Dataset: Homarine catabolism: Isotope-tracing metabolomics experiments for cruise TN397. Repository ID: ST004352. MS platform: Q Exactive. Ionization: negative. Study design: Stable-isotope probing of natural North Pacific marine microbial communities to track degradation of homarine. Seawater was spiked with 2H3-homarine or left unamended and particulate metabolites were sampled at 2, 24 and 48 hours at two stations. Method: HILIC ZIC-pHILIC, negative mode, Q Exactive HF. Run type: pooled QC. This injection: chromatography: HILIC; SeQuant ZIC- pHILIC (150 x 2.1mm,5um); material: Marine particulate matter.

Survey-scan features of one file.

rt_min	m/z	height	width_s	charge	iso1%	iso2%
1.02	142.0401	1.3e5	8	-	-	-
1.02	204.0886	1.2e5	8	-	-	-
1.02	169.0513	1.2e5	12	-	-	-
1.02	121.0590	1.1e5	11	-	-	-
1.02	237.0893	1.1e5	5	-	-	-
1.02	179.0568	9.7e4	11	-	-	-
1.02	112.0393	9.2e4	6	-	-	-
1.02	131.0434	8.8e4	8	-	-	-
1.02	110.0713	8.5e4	20	-	-	-
1.02	200.0574	8.2e4	26	-	-	-
1.02	230.1046	7.6e4	11	-	-	-
1.02	205.0729	7.2e4	13	-	-	-
1.02	147.0555	7.1e4	17	-	-	-
1.02	137.0540	6.7e4	11	-	-	-
1.02	191.0569	6.4e4	26	-	-	-
1.02	218.1047	5.8e4	12	-	-	-
1.02	189.0890	5.7e4	6	-	-	-
1.02	129.0297	5.5e4	37	-	-	-
1.02	223.0736	5.5e4	9	-	-	-
1.02	126.0663	5.3e4	7	-	-	-
1.07	108.0322	5.2e4	13	-	-	-
1.08	61.0361	1.3e5	28	-	-	-
1.08	61.0053	4.9e4	6	-	-	-
1.10	159.0304	7.1e4	24	-	-	-
1.10	96.0192	5.4e4	29	-	-	-
1.11	116.9334	6.8e4	13	-	-	-
1.17	81.0446	6.4e5	5	-	-	-
1.17	125.0710	7.8e4	15	-	-	-
1.19	68.0242	9.2e4	21	-	-	-
1.19	248.7664	8.1e4	24	-	-	-
1.19	61.0274	6.9e4	8	-	-	-
1.19	429.0733	6.4e4	8	-	-	-
1.19	211.9124	6.0e4	7	-	-	-
1.22	365.0607	1.5e5	8	-	-	-
1.22	265.1484	5.6e4	7	-	-	-
1.24	351.0452	3.0e5	6	-	-	-
1.24	401.0276	8.2e4	5	-	-	-
1.24	379.0762	6.6e4	7	-	-	-
1.24	239.1129	4.8e4	18	-	-	-
1.25	146.0715	3.7e5	7	-	-	-
1.25	251.2017	9.3e4	4	-	-	-
1.25	214.0816	8.4e4	8	-	-	-
1.25	119.0479	7.7e4	5	-	-	-
1.25	218.1045	7.5e4	12	-	-	-
1.25	139.0616	7.4e4	7	-	-	-
1.25	124.0588	5.4e4	20	-	-	-
1.27	301.0482	3.0e5	6	-	-	-
1.27	273.1862	1.5e5	10	-	-	-
1.27	287.0324	1.5e5	6	-	-	-
1.27	174.0666	1.1e5	10	-	-	-
1.27	239.0674	1.1e5	5	-	-	-
1.27	336.3276	8.1e4	55	-	-	-
1.27	337.0154	7.8e4	6	-	-	-
1.27	277.1810	6.6e4	7	-	-	-
1.27	275.2020	6.0e4	10	-	-	-
1.27	473.2825	5.9e4	5	-	-	-
1.27	85.0031	5.7e4	7	-	-	-
1.27	329.0795	5.4e4	5	-	-	-
1.28	315.0640	2.2e5	7	-	-	-
1.28	227.2016	1.8e5	14	-	-	-
1.28	309.1710	1.6e5	8	-	-	-
1.28	239.1288	1.5e5	9	-	-	-
1.28	221.1545	1.3e5	10	-	-	-
1.28	213.1858	1.0e5	9	-	-	-
1.28	315.1967	7.2e4	10	-	-	-
1.28	277.1446	6.4e4	13	-	-	-
1.28	151.0505	5.4e4	9	-	-	-
1.30	293.1762	5.6e5	10	1	23	-
1.30	289.1813	3.0e5	7	-	-	-
1.30	225.1858	2.1e5	9	-	-	-
1.30	317.2124	1.8e5	8	-	-	-
1.30	313.1813	9.3e4	8	-	-	-
1.30	249.1858	8.9e4	9	-	-	-
1.30	211.0734	7.9e4	14	-	-	-
1.30	61.0041	7.6e4	26	-	-	-
1.31	237.0355	2.8e5	6	-	-	-
1.31	76.0028	1.5e5	18	-	-	-
1.31	269.2125	1.3e5	13	-	-	-
1.31	166.0615	1.1e5	10	-	-	-
1.31	251.0513	9.8e4	5	-	-	-
1.31	205.1230	9.4e4	6	-	-	-
1.31	66.0166	5.3e4	10	-	-	-
1.33	291.1969	1.9e5	12	-	-	-
1.33	61.0270	1.2e5	31	-	-	-
1.33	223.1701	1.2e5	10	-	-	-
1.33	215.1650	1.1e5	14	-	-	-
1.33	305.1760	1.0e5	10	-	-	-
1.33	273.0031	9.3e4	4	-	-	-
1.34	185.1541	4.8e5	6	-	-	-
1.34	333.2074	3.1e5	11	-	-	-
1.34	263.1655	1.9e5	8	-	-	-
1.34	197.1543	1.1e5	7	-	-	-
1.34	337.2389	1.0e5	11	-	-	-
1.34	139.0159	8.9e4	5	-	-	-
1.34	267.1968	8.4e4	9	-	-	-
1.34	194.0431	8.0e4	6	-	-	-
1.34	241.1809	7.8e4	9	-	-	-
1.34	201.1492	6.9e4	6	-	-	-
1.34	353.2334	6.8e4	9	-	-	-
1.36	179.0707	1.4e5	8	-	-	-
